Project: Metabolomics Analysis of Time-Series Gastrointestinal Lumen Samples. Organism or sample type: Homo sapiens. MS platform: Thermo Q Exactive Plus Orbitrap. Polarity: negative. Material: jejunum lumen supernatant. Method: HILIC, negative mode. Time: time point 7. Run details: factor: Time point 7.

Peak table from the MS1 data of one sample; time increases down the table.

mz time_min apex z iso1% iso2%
182.031 6.74 1.5e6 - - -
237.060 6.75 1.3e7 1 9 2
273.037 6.75 6.0e6 1 9 33
229.155 6.79 1.7e6 1 12 1
195.810 6.82 5.1e6 1 2 110
199.804 6.82 2.4e6 - - -
94.923 6.82 1.1e6 - - -
160.841 6.83 4.4e6 - - -
255.821 6.83 3.4e6 - - -
257.818 6.83 3.2e6 - - -
92.926 6.83 1.7e6 - - -
259.815 6.83 9.9e5 - - -
343.042 6.83 7.3e5 1 12 27
153.867 6.83 7.6e5 - - -
187.036 6.84 8.2e5 1 7 34
208.933 6.84 7.2e5 - - -
134.893 6.86 8.3e5 - - -
208.933 6.90 8.7e5 - - -
153.867 6.92 6.9e5 - - -
257.818 6.92 3.6e6 - - -
255.821 6.92 3.5e6 - - -
381.048 6.92 1.4e6 1 13 3
259.815 6.92 1.3e6 - - -
94.923 6.92 8.2e5 - - -
195.810 6.94 5.6e6 1 2 1
92.926 6.94 1.1e6 - - -
94.923 6.94 8.0e5 - - -
197.807 6.94 7.2e6 1 2 48
160.841 6.94 4.0e6 - - -
162.838 6.94 3.8e6 - - -
164.835 6.94 1.2e6 - - -
201.801 6.94 7.6e5 - - -
91.002 6.97 8.7e5 - - -
203.081 6.97 9.8e5 1 12 -
261.061 6.99 2.8e6 1 11 2
226.995 7.00 4.0e6 1 7 32
164.070 7.00 2.4e6 1 10 -
191.018 7.00 7.5e5 1 7 2
124.990 7.00 6.7e5 - - -
231.930 7.01 1.4e6 - - -
160.840 7.01 1.1e6 - - -
329.063 7.02 1.6e6 1 13 31
128.958 7.03 1.3e6 1 6 -
128.958 7.06 5.1e6 1 2 8
128.958 7.07 5.8e6 1 2 8
141.018 7.13 1.7e6 - - -
130.086 7.13 1.1e6 1 7 -
237.060 7.15 1.2e7 1 9 2
151.060 7.15 3.6e6 1 5 1
141.018 7.15 2.1e6 1 6 1
197.065 7.15 8.4e5 1 7 2
283.066 7.15 6.9e5 1 8 2
273.037 7.18 2.5e6 1 9 31
187.036 7.18 7.5e5 1 6 34
226.995 7.26 2.3e6 1 7 32
112.984 7.26 7.6e5 - - -
112.984 7.28 7.1e5 - - -
231.931 7.32 1.3e6 - - -
112.985 7.32 8.8e5 - - -
258.074 7.39 1.3e6 1 9 32
112.984 7.39 1.1e6 - - -
112.984 7.46 1.4e6 1 3 -
273.037 7.50 1.1e6 1 8 30
237.060 7.51 1.1e6 1 9 1
71.012 7.52 7.1e5 - - -
113.023 7.53 8.8e5 - - -
89.023 7.54 3.1e6 - - -
112.984 7.55 1.6e6 - - -
215.031 7.55 1.1e7 1 7 32
113.023 7.57 1.6e6 - - -
161.044 7.57 1.2e6 - - -
71.012 7.58 1.6e6 - - -
101.023 7.58 8.2e5 - - -
89.023 7.61 7.4e6 - - -
112.984 7.61 2.0e6 - - -
89.023 7.63 7.4e6 - - -
113.023 7.63 2.8e6 - - -
101.023 7.63 1.3e6 - - -
119.033 7.63 1.2e6 - - -
231.097 7.63 9.2e5 1 10 -
131.033 7.63 7.8e5 - - -
101.023 7.65 1.6e6 - - -
131.033 7.65 1.1e6 - - -
87.007 7.65 6.8e5 - - -
71.012 7.65 3.0e6 - - -
161.044 7.65 2.9e6 - - -
143.033 7.65 2.1e6 - - -
113.023 7.66 3.5e6 - - -
113.023 7.70 4.2e6 - - -
71.012 7.70 3.5e6 1 3 -
143.033 7.70 2.4e6 1 6 1
269.059 7.70 7.4e5 1 10 4
101.023 7.70 1.7e6 1 5 -
131.033 7.70 1.1e6 1 6 -
179.055 7.72 1.9e7 1 7 1
89.023 7.72 1.0e7 1 3 1
161.044 7.72 3.2e6 1 7 1
225.060 7.72 3.0e6 - - -
112.984 7.72 2.2e6 - - -
119.033 7.72 1.6e6 - - -
149.044 7.72 7.5e5 1 6 -
87.007 7.72 7.2e5 1 4 15
85.028 7.72 6.7e5 1 5 -
131.033 7.74 8.9e5 - - -
101.023 7.75 1.3e6 - - -
89.023 7.76 7.1e6 - - -
112.984 7.84 4.3e7 - - -
91.002 7.85 7.4e5 1 6 -
89.023 7.86 1.0e6 - - -
181.078 7.86 7.2e5 - - -
112.984 7.87 6.0e7 1 2 1
180.972 7.87 2.3e6 - - -
248.959 7.87 3.8e6 1 4 2
316.947 7.87 2.2e6 1 7 2
384.934 7.87 1.1e6 1 9 2
91.002 7.87 8.4e5 - - -
89.023 7.90 9.4e5 - - -
91.002 7.90 9.3e5 - - -
181.070 7.91 8.4e7 1 7 1
227.076 7.92 6.8e6 1 7 2
89.023 7.94 8.2e5 - - -
452.921 7.96 7.7e5 - - -
202.034 8.01 7.3e5 1 7 -
112.984 8.02 1.8e6 - - -
337.077 8.02 9.8e5 1 14 2
217.118 8.02 1.4e6 1 10 -
217.047 8.03 9.8e5 - - -
147.028 8.04 7.6e5 - - -
173.092 8.05 7.3e5 1 8 -
112.984 8.06 1.4e6 - - -
111.007 8.08 8.8e5 1 6 -
173.008 8.09 4.9e6 1 7 1
337.077 8.13 3.1e6 1 13 3
295.066 8.14 6.8e5 1 10 2
112.984 8.15 1.1e6 - - -
217.118 8.16 1.0e6 1 9 -
147.028 8.16 9.0e5 - - -
318.166 8.16 9.0e5 1 13 -
112.984 8.16 1.1e6 - - -
244.129 8.20 1.1e6 1 10 -
191.018 8.22 6.5e6 1 7 2
203.102 8.22 5.7e6 1 9 -
147.028 8.22 2.4e6 1 5 1
89.023 8.22 7.3e5 - - -
129.018 8.22 6.8e5 1 6 -
353.087 8.23 2.2e6 1 17 3
112.984 8.23 1.2e6 - - -
191.055 8.23 9.4e5 1 7 -
245.029 8.23 6.7e5 1 12 -
91.002 8.24 1.0e6 - - -
230.114 8.24 9.3e5 1 11 -
245.113 8.28 6.7e5 1 10 -
297.082 8.28 7.4e6 1 11 2
275.053 8.32 2.2e6 1 9 32
112.984 8.32 9.1e5 - - -
112.984 8.36 7.4e5 - - -
118.049 8.38 3.1e6 - - -
118.049 8.40 4.5e6 1 5 1
123.081 8.41 2.8e6 1 5 -
231.931 8.41 5.2e6 - - -
187.940 8.41 1.6e6 - - -
245.113 8.41 1.2e6 1 12 -
231.098 8.44 8.3e5 1 9 -
159.076 8.46 1.0e6 1 6 -
203.102 8.48 1.5e6 1 8 -
379.100 8.50 1.5e6 1 14 31
343.123 8.50 9.4e5 1 14 4
389.129 8.50 8.3e5 1 15 4
313.113 8.51 7.7e5 1 12 3
349.090 8.52 1.3e6 1 13 30
387.113 8.56 1.6e6 1 14 2
377.084 8.56 1.1e6 1 13 33
341.108 8.56 7.1e5 1 14 2
147.028 8.61 1.0e6 - - -
112.984 8.61 7.2e5 - - -
261.061 8.62 8.4e5 1 12 -
112.984 8.65 6.8e5 - - -
245.042 8.69 1.1e6 1 6 -
353.071 8.69 8.6e5 1 13 3
302.100 8.70 1.0e6 1 10 -
145.060 8.71 1.0e7 1 5 1
150.092 8.72 7.8e6 1 6 1
337.077 8.74 3.8e6 1 14 3
107.053 8.77 1.1e6 - - -
147.028 8.78 1.1e6 - - -
107.053 8.79 5.5e6 1 3 1
104.034 8.79 3.3e6 1 3 1
323.061 8.79 1.9e6 1 13 3
377.084 8.80 1.5e6 1 13 28
449.169 8.80 9.4e5 1 19 -
189.087 8.81 8.8e5 1 8 -
379.100 8.82 1.5e6 1 12 30
343.123 8.82 1.3e6 1 14 4
341.108 8.82 1.1e6 1 13 4
389.129 8.82 1.0e6 1 17 4
131.045 8.86 2.1e6 1 2 -
134.063 8.86 7.6e5 1 5 -
151.076 8.87 5.3e6 1 7 1
146.044 8.87 3.7e6 - - -
149.063 8.88 1.4e7 1 4 1
150.067 8.88 7.7e5 1 4 3
146.044 8.89 7.5e6 1 6 1
147.028 8.91 9.6e5 - - -
217.082 8.92 1.6e6 1 9 1
175.071 8.95 1.8e6 1 7 -
131.045 8.95 8.1e5 - - -
219.097 8.95 8.0e5 1 7 -
147.028 8.95 1.4e6 - - -
174.087 8.95 8.3e5 1 7 -
225.060 8.96 1.2e7 1 7 2
179.055 8.96 3.6e6 1 7 1
215.032 8.96 3.0e6 1 6 32
295.066 8.96 2.5e6 1 11 3
214.047 8.97 1.8e6 1 5 4
337.077 8.97 1.4e6 1 14 3
355.087 8.98 5.1e6 1 13 3
202.082 8.98 1.1e6 1 8 2
111.007 8.98 9.9e5 1 5 -
343.123 8.99 1.6e6 1 13 2
389.129 8.99 8.0e5 1 14 3
379.100 8.99 7.9e5 1 15 32
317.054 9.13 1.5e6 1 10 4
175.071 9.14 8.0e5 - - -
343.123 9.16 2.1e6 1 15 3
267.071 9.18 2.8e6 1 11 -
389.129 9.19 1.6e6 1 15 3
379.100 9.20 2.5e6 1 14 31
247.093 9.24 8.7e5 1 10 -
205.082 9.24 1.3e6 1 8 1
161.055 9.29 1.3e6 1 6 -
274.104 9.32 6.8e5 1 11 -
135.047 9.32 2.0e6 - - -
275.088 9.33 1.7e6 1 11 2
189.050 9.34 7.6e5 1 7 -
203.018 9.36 1.5e6 1 8 2
135.047 9.37 3.9e6 - - -
135.028 9.37 1.3e6 - - -
297.082 9.38 3.1e6 1 11 -
233.077 9.39 7.8e5 1 8 -
461.150 9.40 1.2e6 1 21 4
260.088 9.41 7.8e5 1 8 -
133.013 9.43 7.7e5 1 5 -
135.028 9.43 3.9e6 - - -
232.093 9.45 9.9e5 1 9 -
219.061 9.48 7.2e5 1 7 -
135.028 9.49 2.9e6 - - -
133.013 9.49 9.7e5 - - -
96.968 9.49 8.8e5 - - -
135.028 9.52 3.1e6 - - -
193.034 9.53 3.2e6 - - -
191.066 9.53 1.1e6 1 6 2
259.104 9.55 7.4e5 1 10 -
218.077 9.56 1.3e6 1 7 -
135.047 9.59 3.0e6 - - -
173.103 9.60 1.0e7 1 7 7
135.028 9.60 5.9e6 1 5 -
180.147 9.60 1.6e6 1 6 -
159.092 9.60 1.5e6 - - -
131.081 9.60 1.1e6 1 5 -
154.061 9.61 1.4e6 - - -
218.077 9.62 1.3e6 1 8 -
133.013 9.64 1.2e6 - - -
154.061 9.66 1.4e6 1 7 1
135.047 9.67 2.6e6 - - -
165.039 9.67 1.3e7 1 6 1
135.028 9.67 8.2e6 1 0 1
145.097 9.67 2.8e6 1 6 -
133.013 9.70 1.1e6 - - -
549.166 9.72 1.7e6 1 20 5
133.013 9.72 1.4e6 - - -
135.047 9.75 1.1e6 - - -
135.028 9.75 4.4e6 - - -
135.028 9.79 4.5e6 - - -
133.013 9.79 2.1e6 - - -
135.047 9.79 9.5e5 - - -
387.113 9.83 1.4e6 1 14 3
135.028 9.89 3.0e6 - - -
133.013 9.89 2.2e6 - - -
135.028 9.91 3.4e6 - - -
333.058 9.91 1.1e7 1 10 3
133.013 9.91 3.6e6 1 4 -
191.055 9.94 1.4e7 1 8 -
133.013 9.94 3.5e6 - - -
135.028 9.94 3.3e6 - - -
383.118 10.00 2.1e6 1 17 3
133.013 10.01 4.4e6 - - -
367.051 10.04 3.1e6 1 13 3
465.018 10.05 7.8e5 1 15 -
96.958 10.06 1.3e7 1 0 5
194.926 10.06 2.8e6 - - -
96.959 10.07 1.0e7 1 0 5
133.013 10.07 5.7e6 1 5 1
191.018 10.07 3.1e6 1 6 -
135.028 10.08 2.5e6 - - -
307.150 10.08 9.4e5 1 13 2
158.977 10.12 6.0e6 1 12 14
272.958 10.12 7.7e5 1 28 29
135.028 10.16 9.8e5 - - -
135.028 10.20 9.3e5 - - -
135.028 10.22 9.8e5 - - -
135.028 10.23 9.8e5 - - -
133.013 10.24 1.5e6 - - -
133.013 10.30 2.0e6 1 5 -
135.028 10.32 8.7e5 - - -
133.013 10.39 1.4e6 - - -
174.955 10.51 5.3e6 - - -
146.937 11.44 6.7e5 - - -
160.841 11.46 6.9e5 - - -
160.841 11.68 7.6e5 - - -
190.927 11.71 8.6e5 1 3 -
146.937 11.71 7.6e5 - - -
178.976 11.73 8.5e5 - - -
160.841 11.73 7.3e5 - - -
180.972 11.74 1.2e6 - - -
160.841 11.78 7.4e5 - - -
160.841 11.80 7.8e5 - - -
160.841 11.85 1.0e6 - - -
160.841 11.96 1.1e6 - - -
160.841 12.01 1.1e6 - - -
160.841 12.03 1.3e6 - - -
191.018 12.03 7.9e5 - - -
160.841 12.18 1.4e6 - - -
160.841 12.32 1.6e6 - - -
160.841 12.34 1.5e6 - - -
112.984 12.39 6.7e5 - - -
160.841 12.42 1.5e6 - - -
112.984 12.42 7.1e5 - - -
112.984 12.44 7.2e5 - - -
112.984 12.54 7.4e5 - - -
112.984 12.61 7.6e5 - - -
91.002 12.62 8.9e5 - - -
112.984 12.63 7.9e5 - - -
112.984 12.65 8.0e5 - - -
112.984 12.67 8.0e5 - - -
160.841 12.76 1.6e6 - - -
160.841 12.77 1.6e6 - - -
112.984 12.77 8.3e5 - - -
112.984 12.81 8.5e5 - - -
112.984 12.84 8.7e5 - - -
112.984 12.88 8.5e5 - - -
112.984 12.91 8.9e5 - - -
112.984 12.96 8.8e5 - - -
160.841 12.98 1.5e6 - - -
160.841 13.00 1.4e6 - - -
112.984 13.00 8.6e5 - - -
112.984 13.03 8.6e5 - - -
160.841 13.04 1.6e6 1 3 97
112.984 13.06 9.0e5 - - -
91.002 13.06 8.7e5 - - -
160.841 13.14 1.6e6 - - -
162.838 13.14 1.5e6 1 3 -
112.984 13.16 9.1e5 - - -
160.841 13.18 1.3e6 - - -
112.984 13.20 8.8e5 - - -
91.002 13.24 8.9e5 - - -
112.984 13.25 9.1e5 - - -
160.841 13.34 1.1e6 - - -
112.984 13.36 8.7e5 - - -
112.984 13.38 8.7e5 - - -
160.841 13.41 9.2e5 - - -
112.984 13.43 8.3e5 - - -
112.984 13.45 8.7e5 - - -
160.841 13.52 7.8e5 - - -
112.984 13.62 8.1e5 - - -
112.984 13.63 7.9e5 - - -
112.984 13.66 7.9e5 - - -
112.984 13.68 7.8e5 - - -
116.927 13.75 6.7e5 - - -
91.002 13.75 8.7e5 - - -
112.984 13.80 7.4e5 - - -
116.927 13.83 7.3e5 - - -
116.927 13.87 7.5e5 - - -
116.927 13.90 7.8e5 - - -
112.984 13.90 7.1e5 - - -
116.927 13.93 7.9e5 - - -
112.984 13.93 7.1e5 - - -
116.927 13.97 7.9e5 - - -
91.002 14.00 8.7e5 - - -
112.984 14.01 6.9e5 - - -
116.927 14.02 8.6e5 - - -
116.927 14.07 8.7e5 - - -
116.927 14.09 9.0e5 - - -
91.002 14.10 8.7e5 - - -
116.927 14.14 9.2e5 - - -
116.927 14.19 9.6e5 - - -
91.002 14.19 8.9e5 - - -
100.932 14.19 7.4e5 - - -
91.002 14.21 8.6e5 - - -
116.927 14.21 9.8e5 - - -
100.932 14.22 7.8e5 - - -
100.932 14.27 8.4e5 - - -
116.927 14.29 1.1e6 - - -
100.932 14.29 9.1e5 - - -
91.002 14.32 9.0e5 - - -
115.919 14.33 6.8e5 - - -
100.932 14.34 1.0e6 - - -
115.919 14.35 7.3e5 - - -
116.927 14.35 1.1e6 - - -
100.932 14.40 1.3e6 - - -
100.932 14.44 1.4e6 - - -
